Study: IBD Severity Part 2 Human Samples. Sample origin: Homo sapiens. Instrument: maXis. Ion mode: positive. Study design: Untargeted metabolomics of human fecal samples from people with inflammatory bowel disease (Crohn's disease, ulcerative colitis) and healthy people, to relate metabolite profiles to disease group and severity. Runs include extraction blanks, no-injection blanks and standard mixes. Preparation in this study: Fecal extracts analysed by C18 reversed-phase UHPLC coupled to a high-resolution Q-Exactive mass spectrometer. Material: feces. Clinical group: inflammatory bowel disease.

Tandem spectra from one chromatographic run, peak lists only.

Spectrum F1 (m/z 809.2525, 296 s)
[89.059,447]
[102.067,144]
[117.091,140]
[124.080,231]
[131.069,94]
[133.085,1000]
[146.093,235]
[155.098,192]
[166.089,95]
[168.106,152]
[175.095,108]
[177.111,666]
[188.103,96]
[199.123,221]
[221.137,301]
[243.150,140]
[265.163,123]
[407.277,108]

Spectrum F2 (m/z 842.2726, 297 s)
[87.044,119]
[89.059,397]
[102.067,139]
[117.090,112]
[124.080,236]
[133.085,1000]
[146.093,175]
[155.099,194]
[166.089,96]
[168.107,173]
[175.095,120]
[177.111,754]
[188.101,104]
[190.119,114]
[199.124,276]
[221.137,408]
[243.150,152]
[265.164,188]

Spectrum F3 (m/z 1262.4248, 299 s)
[89.059,154]
[133.084,186]
[177.109,186]
[221.138,67]
[265.158,114]
[283.172,57]
[309.191,56]
[397.242,98]
[485.291,54]
[573.337,78]
[661.399,56]
[1258.719,62]
[1259.076,92]
[1259.400,52]
[1259.709,213]
[1260.048,766]
[1260.385,1000]
[1260.722,985]

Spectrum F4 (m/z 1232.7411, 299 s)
[89.059,291]
[133.084,782]
[177.108,371]
[221.134,166]
[265.159,385]
[309.186,284]
[331.204,123]
[353.214,213]
[397.236,164]
[441.261,200]
[485.290,180]
[529.318,119]
[573.346,223]
[615.346,136]
[1230.349,303]
[1230.410,182]
[1230.710,622]
[1231.036,1000]

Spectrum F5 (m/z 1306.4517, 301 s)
[133.080,179]
[177.103,320]
[221.129,190]
[309.177,116]
[353.200,170]
[397.221,123]
[441.247,164]
[485.270,169]
[529.289,146]
[661.366,101]
[925.504,102]
[1291.684,111]
[1296.668,120]
[1299.026,102]
[1303.690,299]
[1304.035,630]
[1304.358,878]
[1304.703,1000]

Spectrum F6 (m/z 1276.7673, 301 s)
[133.080,877]
[134.082,515]
[177.103,505]
[188.094,500]
[221.129,515]
[265.148,604]
[309.173,356]
[377.196,322]
[397.230,688]
[423.239,342]
[441.249,505]
[573.315,465]
[617.332,495]
[661.361,436]
[814.449,366]
[881.497,505]
[1274.693,1000]
[1275.016,931]

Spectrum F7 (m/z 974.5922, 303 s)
[89.057,363]
[117.085,199]
[131.067,177]
[133.080,1000]
[144.070,124]
[146.089,187]
[155.093,232]
[166.082,141]
[168.100,253]
[175.089,120]
[177.105,667]
[188.095,166]
[221.131,529]
[232.118,119]
[243.140,244]
[265.149,162]
[309.177,224]
[353.197,166]

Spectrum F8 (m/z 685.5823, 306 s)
[80.052,109]
[87.042,117]
[89.057,504]
[102.065,354]
[117.088,117]
[124.077,459]
[133.082,1000]
[144.072,232]
[146.089,320]
[155.093,169]
[166.085,239]
[168.103,121]
[177.107,710]
[188.099,191]
[199.119,107]
[210.109,154]
[221.132,244]
[265.156,115]

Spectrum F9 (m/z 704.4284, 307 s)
[87.044,119]
[89.059,372]
[102.067,262]
[117.090,146]
[124.079,244]
[133.085,1000]
[144.076,151]
[146.093,204]
[155.097,237]
[166.088,183]
[168.106,103]
[175.095,111]
[177.111,597]
[188.101,144]
[210.114,112]
[221.136,206]
[254.142,99]
[265.163,81]

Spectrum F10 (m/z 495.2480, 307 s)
[73.028,46]
[80.053,31]
[89.059,122]
[124.081,31]
[133.085,47]
[152.063,32]
[391.167,34]
[397.267,1000]
[398.272,250]

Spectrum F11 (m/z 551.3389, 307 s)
[80.054,102]
[89.059,267]
[102.066,156]
[124.079,208]
[133.085,342]
[144.076,77]
[146.092,107]
[166.088,75]
[177.111,165]
[395.224,92]
[413.234,179]
[431.244,74]
[493.189,666]
[494.193,192]
[511.199,1000]
[512.203,296]
[529.209,954]
[530.214,239]

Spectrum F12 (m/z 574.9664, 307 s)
[73.028,148]
[80.054,151]
[87.043,111]
[89.059,576]
[102.067,343]
[124.079,392]
[133.085,1000]
[134.089,70]
[144.076,209]
[146.092,285]
[155.097,103]
[166.088,174]
[168.105,79]
[177.111,512]
[188.101,154]
[210.116,104]
[221.137,116]
[232.128,107]
